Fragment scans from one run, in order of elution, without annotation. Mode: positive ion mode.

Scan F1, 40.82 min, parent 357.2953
(92.8750;1)
(115.0374;26)
(128.9511;1)
(145.9457;1)
(227.9219;11)
(237.9171;2)
(245.7906;1)
(267.9638;35)
(268.9681;2)
(276.8123;2)
(279.9523;1)
(285.0040;3)
(287.0021;7)
(298.8429;4)
(316.8535;100)
(317.8553;5)
(326.8487;24)
(333.0384;1)
(339.0142;2)

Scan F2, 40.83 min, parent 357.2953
(113.1407;15)
(114.9990;36)
(133.0385;14)
(171.0266;1)
(183.1575;1)
(184.9988;1)
(203.2496;1)
(211.0046;3)
(227.1314;14)
(230.9973;1)
(241.1775;2)
(245.1194;100)
(254.1774;2)
(259.0482;2)
(269.1026;5)
(281.0597;2)
(283.2312;2)
(296.2847;2)
(297.0908;4)
(299.1285;6)
(311.2473;3)
(312.9481;2)
(315.1617;2)
(321.3090;2)
(322.2384;2)
(339.1449;31)
(340.1416;7)
(341.0178;2)

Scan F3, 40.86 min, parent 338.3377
(123.1130;2)
(135.1302;2)
(137.1681;3)
(149.1255;4)
(163.1153;2)
(170.1424;4)
(177.0464;3)
(179.1942;2)
(184.2045;2)
(193.2029;2)
(198.2019;4)
(207.2309;2)
(212.2106;3)
(221.2196;2)
(223.1734;2)
(226.2008;3)
(237.2947;4)
(249.2734;2)
(251.2036;2)
(254.3176;6)
(264.2791;2)
(278.1575;2)
(282.3330;5)
(303.3404;45)
(319.6671;2)
(320.3295;8)
(321.2891;100)

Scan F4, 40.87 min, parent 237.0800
(116.9667;80)
(134.9769;10)
(152.9872;3)
(195.0336;100)
(227.9224;1)
(237.0803;7)

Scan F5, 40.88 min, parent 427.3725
(101.0585;52)
(111.0426;100)
(112.0919;2)
(129.0529;62)
(137.1054;2)
(147.0628;7)
(172.8911;2)
(195.0300;2)
(233.2031;2)
(250.2786;2)
(269.2086;5)
(279.0492;3)
(348.7761;2)
(363.8197;2)
(382.7149;2)

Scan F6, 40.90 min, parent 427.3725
(111.0695;4)
(129.0257;11)
(141.0969;2)
(239.1427;2)
(251.1942;2)
(261.0589;1)
(269.1682;100)
(287.2635;27)
(315.2051;3)
(328.9532;1)
(367.2767;2)
(368.2861;1)
(369.1129;1)
(371.1675;1)
(386.4112;1)
(409.2250;14)
(410.2867;3)

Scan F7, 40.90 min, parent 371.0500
(116.9664;13)
(118.9820;2)
(159.0127;2)
(161.0284;2)
(192.8948;2)
(195.0332;100)
(252.9512;2)
(268.9461;7)
(285.0059;3)
(294.9982;1)
(310.9923;9)
(329.0026;11)
(353.0397;5)
(355.0657;3)
(361.9574;1)
(371.0488;7)

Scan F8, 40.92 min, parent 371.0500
(111.0838;3)
(128.9505;25)
(147.0161;19)
(161.0731;1)
(195.0535;12)
(203.0860;1)
(241.0591;28)
(253.1520;1)
(259.1187;91)
(268.2690;2)
(268.9803;3)
(271.1025;2)
(282.7688;2)
(286.1070;2)
(286.9903;1)
(295.0094;5)
(309.3274;1)
(310.9593;8)
(312.7483;2)
(325.1940;1)
(328.9502;58)
(342.9760;2)
(352.3566;4)
(353.2186;28)
(354.4090;9)
(355.0692;100)
(355.8983;1)
(362.4026;4)

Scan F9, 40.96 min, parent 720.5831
(184.0055;100)
(185.0168;2)
(357.3795;2)
(364.4169;2)
(439.5117;2)
(464.3690;2)
(482.4011;2)
(484.1969;2)
(494.4626;2)
(523.2928;2)
(535.5160;4)
(556.2048;2)
(577.7262;2)
(579.6599;4)
(600.5525;2)
(605.6378;6)
(621.4131;2)
(635.4896;4)
(640.1959;2)
(660.5420;2)
(670.3127;2)
(675.5549;2)
(676.5071;2)
(685.6697;2)
(698.5216;2)
(702.5132;19)
(703.5162;5)
(720.5879;16)

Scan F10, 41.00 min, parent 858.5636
(184.0641;100)
(350.2327;12)
(459.8515;7)
(528.3712;11)
(573.2355;20)
(597.6147;13)
(598.5313;11)
(643.3900;8)
(651.6566;7)
(652.4245;9)
(657.5173;9)
(658.5902;12)
(673.6318;56)
(675.8732;5)
(682.6400;11)
(701.4717;8)
(728.5874;6)
(760.5106;13)
(771.4729;83)
(772.8748;22)
(773.5250;37)
(797.1346;16)
(798.6979;19)
(799.6960;5)
(818.4672;9)
(831.9869;8)
(840.5780;56)
(841.5719;27)

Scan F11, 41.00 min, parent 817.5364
(100.0454;6)
(106.8633;7)
(120.9639;16)
(165.8284;5)
(174.0467;5)
(184.0705;100)
(217.1172;5)
(218.1781;7)
(264.2613;6)
(283.1494;6)
(287.2166;6)
(312.2798;5)
(313.2689;39)
(327.1229;5)
(381.7415;5)
(381.7784;6)
(385.2665;19)
(407.2504;31)
(433.2254;16)
(505.2247;28)
(550.6393;5)
(555.4865;6)

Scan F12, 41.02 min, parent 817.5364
(184.1718;6)
(313.2673;7)
(407.3571;8)
(433.2728;32)
(460.2702;9)
(465.4116;4)
(479.3865;5)
(481.2283;6)
(505.1926;100)
(505.8907;5)
(507.2807;5)
(599.4526;4)
(615.5922;5)
(623.4989;6)
(631.8329;4)
(632.6637;7)
(664.4258;5)
(691.6311;5)
(693.8175;4)
(697.6556;4)
(729.6090;5)
(732.7544;8)
(747.3933;5)
(757.4717;10)
(758.6311;6)
(773.7428;5)
(799.3555;24)
(800.0536;5)

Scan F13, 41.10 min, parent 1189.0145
(347.1185;12)
(357.0872;14)
(539.3962;14)
(584.9968;37)
(589.4424;12)
(599.4670;13)
(655.5388;14)
(840.5490;19)
(854.4048;24)
(946.6863;16)
(970.5962;32)
(977.3304;26)
(986.5148;36)
(995.8489;20)
(1038.7134;25)
(1055.1150;14)
(1082.5344;31)
(1101.5808;26)
(1102.5732;25)
(1103.6730;36)
(1125.1237;100)
(1139.0824;15)
(1142.9158;13)
(1144.8586;31)
(1147.8060;16)
(1159.3206;32)
(1170.8755;29)
(1174.8326;37)

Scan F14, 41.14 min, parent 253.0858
(95.0845;9)
(97.0999;4)
(106.8550;3)
(107.0845;5)
(108.9251;66)
(109.0997;10)
(116.9664;49)
(117.1403;3)
(121.0994;4)
(123.0784;3)
(123.1149;7)
(126.9352;13)
(132.9613;23)
(138.9910;5)
(150.9536;15)
(168.9816;100)
(192.9996;14)
(195.0330;44)
(196.1671;7)
(197.1138;4)
(211.0124;6)
(211.0263;7)
(217.1928;7)
(229.9202;69)
(235.1262;7)
(235.1652;7)
(235.2009;6)
(239.9147;17)

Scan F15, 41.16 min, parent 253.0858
(59.0627;34)
(135.1753;2)
(137.0455;6)
(138.0802;2)
(139.0580;2)
(141.1309;2)
(151.1321;6)
(157.1987;4)
(161.1360;2)
(163.0441;2)
(165.0856;2)
(169.0427;4)
(175.0489;2)
(177.0482;3)
(181.1882;3)
(181.8163;2)
(183.0779;2)
(193.0508;48)
(194.0948;3)
(195.0783;100)
(196.0760;2)
(197.1515;3)
(207.0813;6)
(211.0486;78)
(217.2018;22)
(225.1778;3)
(235.2377;97)
(236.1353;3)

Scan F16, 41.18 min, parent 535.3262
(367.1409;13)
(423.2025;100)
(479.2635;20)
(535.3235;1)

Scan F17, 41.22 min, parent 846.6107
(264.3046;8)
(265.2863;4)
(281.1581;4)
(464.5624;6)
(504.5513;4)
(506.3905;4)
(521.5121;6)
(522.7404;3)
(562.2045;7)
(564.1853;8)
(659.4857;3)
(661.6438;100)
(662.3545;4)
(684.9283;9)
(699.5079;3)
(726.6898;7)
(745.7004;6)
(746.4896;3)
(759.5533;10)
(761.7645;9)
(783.5238;8)
(786.4685;3)
(787.5948;29)
(804.3867;3)
(818.5922;5)
(828.0197;6)
(828.8918;15)
(830.0076;4)

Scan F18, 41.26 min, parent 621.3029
(117.0084;1)
(121.0995;1)
(147.1147;3)
(159.0780;3)
(175.0128;1)
(189.1612;1)
(193.0387;2)
(213.1603;3)
(215.1397;10)
(223.0485;12)
(239.0432;2)
(241.0589;1)
(241.1922;2)
(243.1710;4)
(244.9937;2)
(271.2017;20)
(279.1105;17)
(295.1051;2)
(297.1208;1)
(321.0246;2)
(335.1724;13)
(377.0857;4)
(397.0556;2)
(433.1479;25)
(453.1164;14)
(509.1775;30)
(565.2405;5)
(621.3010;100)

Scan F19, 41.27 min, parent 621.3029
(215.0559;3)
(223.0508;1)
(239.0342;1)
(241.0963;8)
(243.1708;2)
(271.1631;13)
(279.0507;5)
(335.1193;16)
(351.1183;1)
(377.0715;2)
(433.1988;13)
(453.0644;4)
(509.1717;39)
(557.3328;1)
(565.2360;100)
(566.1345;1)

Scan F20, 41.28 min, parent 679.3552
(97.8570;5)
(102.9724;5)
(116.8486;5)
(133.0844;7)
(159.0742;5)
(165.8830;6)
(184.0705;100)
(185.0744;20)
(186.0758;13)
(186.1709;5)
(198.8400;5)
(241.2900;5)
(280.0405;5)
(323.9192;5)
(399.8502;5)
(482.2085;5)
(548.8235;5)

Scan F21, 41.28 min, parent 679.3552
(184.1510;79)
(294.3580;8)
(309.3351;14)
(317.8785;8)
(425.8512;7)
(484.2458;9)
(531.4995;9)
(538.0483;8)
(549.5553;8)
(561.3474;15)
(567.5461;7)
(574.5983;7)
(575.4136;20)
(593.2441;9)
(593.9669;9)
(612.0956;10)
(619.4012;15)
(620.8419;16)
(623.3222;11)
(627.9227;14)
(635.1581;12)
(643.1090;13)
(645.8754;11)
(647.7504;9)
(660.7628;28)
(661.5306;100)
(662.5090;71)
(670.1249;9)

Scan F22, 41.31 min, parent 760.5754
(183.9896;100)
(184.9546;2)
(281.0121;4)
(282.0753;2)
(283.0122;2)
(430.1568;2)
(431.1267;3)
(478.4715;1)
(496.4038;5)
(504.2861;3)
(505.2686;4)
(522.3754;9)
(547.4085;1)
(575.6660;5)
(601.7396;2)
(606.6412;2)
(619.5636;14)
(646.0087;1)
(675.2037;2)
(701.3007;1)
(725.5466;2)
(742.5367;21)
(743.5017;4)
(760.5657;3)

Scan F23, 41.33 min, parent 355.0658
(103.1248;15)
(109.0763;2)
(131.0612;3)
(163.1889;2)
(174.9879;15)
(176.1975;2)
(193.1264;2)
(199.1520;11)
(239.2648;2)
(255.1656;10)
(266.9476;100)
(267.9425;5)
(285.0534;4)
(295.1733;5)
(296.1199;4)
(297.1647;2)
(298.2977;2)
(299.2444;4)
(311.1825;3)
(313.2484;3)
(318.3391;2)
(325.0572;2)
(326.7309;4)
(332.0903;2)
(336.3356;8)
(337.2788;26)
(338.3386;13)
(339.1748;4)

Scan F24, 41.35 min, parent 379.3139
(137.0574;8)
(155.0001;3)
(157.1503;3)
(167.1424;3)
(181.0929;4)
(185.0155;8)
(189.0744;3)
(209.0207;6)
(217.2740;6)
(219.2087;5)
(231.2073;6)
(233.2329;7)
(261.2157;4)
(265.2457;4)
(281.1493;4)
(291.3557;8)
(301.3391;3)
(307.2639;9)
(319.2074;18)
(320.0990;5)
(333.3407;5)
(335.1188;5)
(336.3885;3)
(338.7410;4)
(353.0838;3)
(361.2432;100)
(362.2319;33)
(370.7787;23)

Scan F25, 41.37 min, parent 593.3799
(213.1389;21)
(331.0790;13)
(399.3643;17)
(406.1089;14)
(445.3312;15)
(452.5109;20)
(462.1492;15)
(496.0087;20)
(503.5317;15)
(508.6849;58)
(516.4233;17)
(530.3413;21)
(531.4424;19)
(533.1603;63)
(534.0771;38)
(534.6991;17)
(535.3007;70)
(537.3607;28)
(548.6416;32)
(551.2747;16)
(557.3274;55)
(558.3154;27)
(574.5419;51)
(575.5034;100)
(576.3900;67)
(577.2083;70)
(584.3911;91)
(585.3104;53)

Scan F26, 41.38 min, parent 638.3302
(91.9909;2)
(133.0828;1)
(167.8627;2)
(211.2209;2)
(216.1186;1)
(283.2594;4)
(311.2881;4)
(337.0183;7)
(338.0214;2)
(393.0816;7)
(394.0850;8)
(418.1700;2)
(430.3463;2)
(470.1171;2)
(509.6666;2)
(525.1727;10)
(526.1752;33)
(581.2333;13)
(582.2374;100)

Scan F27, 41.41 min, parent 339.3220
(95.0843;100)
(96.0875;39)
(97.0999;51)
(98.1032;25)
(109.0997;70)
(110.1031;42)
(111.1153;31)
(112.1186;17)
(123.1151;40)
(124.1184;28)
(125.1302;6)
(135.1147;7)
(136.1182;4)
(137.1306;17)
(138.1338;12)
(151.1467;5)
(152.1487;6)
(165.1617;3)
(166.1659;5)
(214.9802;4)
(248.2421;4)
(249.2544;5)
(250.2572;16)
(266.2518;5)
(267.2641;9)
(268.2679;52)
(284.2910;32)
(316.8531;6)

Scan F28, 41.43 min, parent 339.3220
(84.0912;1)
(95.0583;4)
(96.1002;2)
(109.1294;2)
(110.0729;2)
(111.0667;4)
(123.1365;3)
(137.1532;4)
(138.0998;3)
(139.1582;1)
(151.1192;3)
(152.1136;2)
(154.1678;2)
(194.1271;1)
(214.1747;1)
(248.3129;2)
(249.2172;2)
(250.2267;15)
(266.2066;3)
(267.2523;21)
(268.2260;100)
(284.3167;4)
(322.2379;4)
(323.2262;2)

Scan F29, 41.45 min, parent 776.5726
(184.0165;84)
(185.1038;7)
(312.1575;3)
(314.7535;5)
(401.1026;3)
(459.3211;3)
(493.8730;3)
(522.2882;3)
(578.9396;2)
(585.2224;3)
(591.6738;21)
(596.7974;2)
(609.7195;3)
(631.7029;3)
(652.7024;5)
(687.3959;2)
(694.4854;5)
(716.4078;4)
(717.6206;8)
(730.5588;2)
(733.8237;5)
(734.5880;2)
(749.2319;3)
(750.0972;2)
(754.0458;3)
(758.5905;100)
(759.5801;11)
(765.1504;4)

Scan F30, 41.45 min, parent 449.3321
(106.8613;18)
(107.9789;14)
(109.0735;19)
(131.8547;16)
(154.8524;17)
(171.1745;14)
(171.8648;14)
(254.9948;19)
(256.1382;17)
(260.9897;22)
(318.8499;33)
(320.8495;26)
(325.8047;16)
(358.8937;43)
(360.8933;25)
(395.4405;15)
(409.7815;100)

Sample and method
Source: Homo sapiens
Acquired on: LTQ Orbitrap Velos
Study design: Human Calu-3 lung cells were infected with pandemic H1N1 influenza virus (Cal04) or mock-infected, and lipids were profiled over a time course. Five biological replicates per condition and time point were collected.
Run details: strain: Calu-3; material: cultured lung cells, lipid extract; extract: MPLEx chloroform/methanol, organic phase (lipids); treatment: pandemic H1N1 influenza virus (Cal04); time: 12 h; method: lipidomics LC-MS/MS, positive mode, C18 column, LTQ Orbitrap Velos
Study: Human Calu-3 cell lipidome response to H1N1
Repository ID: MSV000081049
